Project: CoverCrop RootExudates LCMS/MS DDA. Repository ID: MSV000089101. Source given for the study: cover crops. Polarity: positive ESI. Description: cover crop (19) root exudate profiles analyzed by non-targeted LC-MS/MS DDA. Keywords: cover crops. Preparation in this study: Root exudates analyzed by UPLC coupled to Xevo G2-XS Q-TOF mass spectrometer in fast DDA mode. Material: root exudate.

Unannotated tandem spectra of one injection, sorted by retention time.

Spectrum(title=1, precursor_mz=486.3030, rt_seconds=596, mzs=np.array([235.0686,308.3389,331.1945,371.1544,404.4627,405.3202,445.0078,445.3361,445.7814,446.3154]), intensities=np.array([60,88,56,52,56,100,74,68,60,56]))

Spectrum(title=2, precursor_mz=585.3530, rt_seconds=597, mzs=np.array([89.0625,117.0911,131.0727,196.0998,354.1302,415.2542,443.2509,474.3524,522.2502,539.2892]), intensities=np.array([83,43,43,43,50,48,48,100,66,66]))

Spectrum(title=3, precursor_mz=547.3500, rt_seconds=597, mzs=np.array([103.0444,185.0793,200.1001,250.1854,259.1104,313.2780,377.1760,450.0229,475.2501,529.4260]), intensities=np.array([44,72,100,33,32,43,32,33,35,33]))

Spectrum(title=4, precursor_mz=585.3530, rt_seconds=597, mzs=np.array([109.0247,233.0954,254.1878,273.2298,302.2624,319.2160,320.2379,443.3223,530.8066,544.2147]), intensities=np.array([39,39,53,42,69,100,40,55,71,60]))

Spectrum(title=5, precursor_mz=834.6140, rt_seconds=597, mzs=np.array([117.0859,117.0931,175.1309,175.1383,233.1670,234.1811,291.2129,817.5995,826.2813,834.6219]), intensities=np.array([23,28,17,24,16,13,12,18,13,100]))

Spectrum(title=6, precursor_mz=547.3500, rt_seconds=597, mzs=np.array([265.1353,329.2187,346.2219,375.2188,375.2793,440.2415,450.7229,453.7611,496.2547,499.2991]), intensities=np.array([65,50,50,64,79,51,60,46,100,68]))

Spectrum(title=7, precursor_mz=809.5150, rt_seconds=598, mzs=np.array([140.0735,594.3394,640.9683,666.1371,692.4295,725.2407,740.6160,745.3441,803.0743,809.5240]), intensities=np.array([2,2,1,5,3,2,2,3,2,100]))

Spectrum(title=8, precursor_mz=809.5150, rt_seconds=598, mzs=np.array([236.0857,301.2192,350.9747,459.3763,491.0898,551.9177,629.8641,640.1273,680.0311,809.5236]), intensities=np.array([1,1,1,1,1,1,1,1,1,100]))

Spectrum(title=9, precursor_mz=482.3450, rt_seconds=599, mzs=np.array([89.0610,95.0867,101.1000,191.0891,227.2013,228.2043,384.2011,399.1822,465.2807]), intensities=np.array([3,2,4,3,100,30,2,3,2]))

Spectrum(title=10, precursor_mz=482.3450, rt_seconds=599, mzs=np.array([133.0847,227.1977,227.2076,228.1989,228.2105,233.2330,318.1753,339.1561,441.2895,441.3106]), intensities=np.array([12,100,83,10,7,5,6,9,7,9]))

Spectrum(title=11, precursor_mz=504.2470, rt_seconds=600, mzs=np.array([141.0679,238.1239,273.1667,333.1221,336.2328,413.1612,422.1487,422.9586,423.1512,424.1482]), intensities=np.array([13,32,19,18,14,21,94,23,23,100]))

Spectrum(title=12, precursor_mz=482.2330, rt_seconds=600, mzs=np.array([103.0376,105.0628,115.1140,193.1600,227.2013,228.2127,244.9858,308.1431,339.1447,419.2249]), intensities=np.array([4,4,7,5,100,13,4,4,4,4]))

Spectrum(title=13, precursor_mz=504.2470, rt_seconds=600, mzs=np.array([103.9800,121.0689,274.1981,303.1589,344.1942,381.1347,422.1272,422.1495,424.1455,463.2607]), intensities=np.array([14,14,14,23,24,19,16,100,70,17]))

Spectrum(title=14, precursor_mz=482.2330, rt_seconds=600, mzs=np.array([133.0900,227.1939,227.2028,228.2053,233.0220,357.1585,365.1657,369.1596,400.3674,441.2436]), intensities=np.array([24,100,74,59,21,40,37,28,23,25]))

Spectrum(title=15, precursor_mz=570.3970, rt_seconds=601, mzs=np.array([227.2006,228.2018,228.2128]), intensities=np.array([100,6,4]))

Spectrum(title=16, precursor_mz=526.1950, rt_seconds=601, mzs=np.array([133.0891,166.1296,227.2012,228.2083,274.1498,294.9855,372.1608,384.1706]), intensities=np.array([3,3,100,16,3,2,2,2]))

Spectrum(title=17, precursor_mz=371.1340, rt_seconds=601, mzs=np.array([187.1478,208.1083,258.2211,277.0793,310.2596,319.3047,331.2136,354.2993,354.3120,357.1788]), intensities=np.array([100,46,52,88,46,77,43,54,67,46]))

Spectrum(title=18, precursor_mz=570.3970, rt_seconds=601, mzs=np.array([133.0881,227.2007,228.1994,228.2114]), intensities=np.array([3,100,7,5]))

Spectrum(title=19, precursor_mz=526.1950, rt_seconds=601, mzs=np.array([133.0850,210.0775,227.2021,228.2028,269.1536,309.2051,339.1644,411.2901,450.2724,486.2589]), intensities=np.array([6,6,100,5,4,4,8,9,4,4]))

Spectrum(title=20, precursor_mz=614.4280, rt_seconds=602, mzs=np.array([133.0882,227.2014,228.2059]), intensities=np.array([5,100,9]))

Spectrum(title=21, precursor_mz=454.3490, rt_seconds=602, mzs=np.array([89.0580,89.0657,133.0861,178.1237,239.1537,371.1595,372.1587,372.1708,373.1573,373.1716]), intensities=np.array([75,28,74,17,17,38,42,100,31,34]))

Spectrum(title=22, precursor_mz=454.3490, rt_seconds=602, mzs=np.array([89.0607,133.0824,133.0913,155.1827,177.1125,371.1587,372.1605,372.1776,372.1886,373.1565]), intensities=np.array([100,51,33,26,28,34,69,59,20,54]))

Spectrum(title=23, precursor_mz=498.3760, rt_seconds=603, mzs=np.array([71.0886,89.0617,95.0896,133.0871,155.1785,177.1119,199.2034,327.2075,371.1698,481.3825]), intensities=np.array([4,79,4,100,10,19,6,12,4,6]))

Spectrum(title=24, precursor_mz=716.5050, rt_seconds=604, mzs=np.array([101.0605,101.0994,102.0625,117.0905,159.1019,159.1124,217.1439,345.2444,551.1346,659.2581]), intensities=np.array([100,3,7,3,11,5,15,3,3,3]))

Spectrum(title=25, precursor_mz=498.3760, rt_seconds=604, mzs=np.array([85.1015,89.0591,89.0652,117.0893,133.0848,133.0933,177.1114,243.2364,283.1749,283.1875]), intensities=np.array([20,78,44,11,100,46,29,17,12,11]))

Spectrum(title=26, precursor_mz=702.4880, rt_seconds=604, mzs=np.array([133.0840,227.1996,227.2101,228.1947,228.2116,359.2783,614.2485,685.4595,685.4940,686.4796]), intensities=np.array([6,100,32,3,11,8,3,4,7,3]))

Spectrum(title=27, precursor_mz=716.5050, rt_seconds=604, mzs=np.array([101.0602,117.0883,159.1016,159.1095,217.1469,333.2399,371.1689,553.3049,699.4932,716.5076]), intensities=np.array([100,4,11,6,15,5,8,7,5,5]))

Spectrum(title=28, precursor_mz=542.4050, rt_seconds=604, mzs=np.array([57.0700,89.0597,133.0869,177.1103,199.2040,221.1402,243.2337,463.2992,463.3235,525.4031]), intensities=np.array([7,62,100,24,18,10,26,28,16,10]))

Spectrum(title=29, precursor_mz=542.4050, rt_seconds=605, mzs=np.array([89.0610,99.1187,133.0873,134.0996,177.1131,199.2065,243.2306,243.2442,371.1571,463.3018]), intensities=np.array([84,6,100,6,26,10,7,8,5,36]))

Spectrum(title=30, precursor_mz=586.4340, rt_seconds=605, mzs=np.array([89.0593,89.0670,133.0873,177.1094,177.1193,221.1406,287.2553,372.2314,415.2513,569.4175]), intensities=np.array([64,22,100,17,23,13,13,15,16,11]))
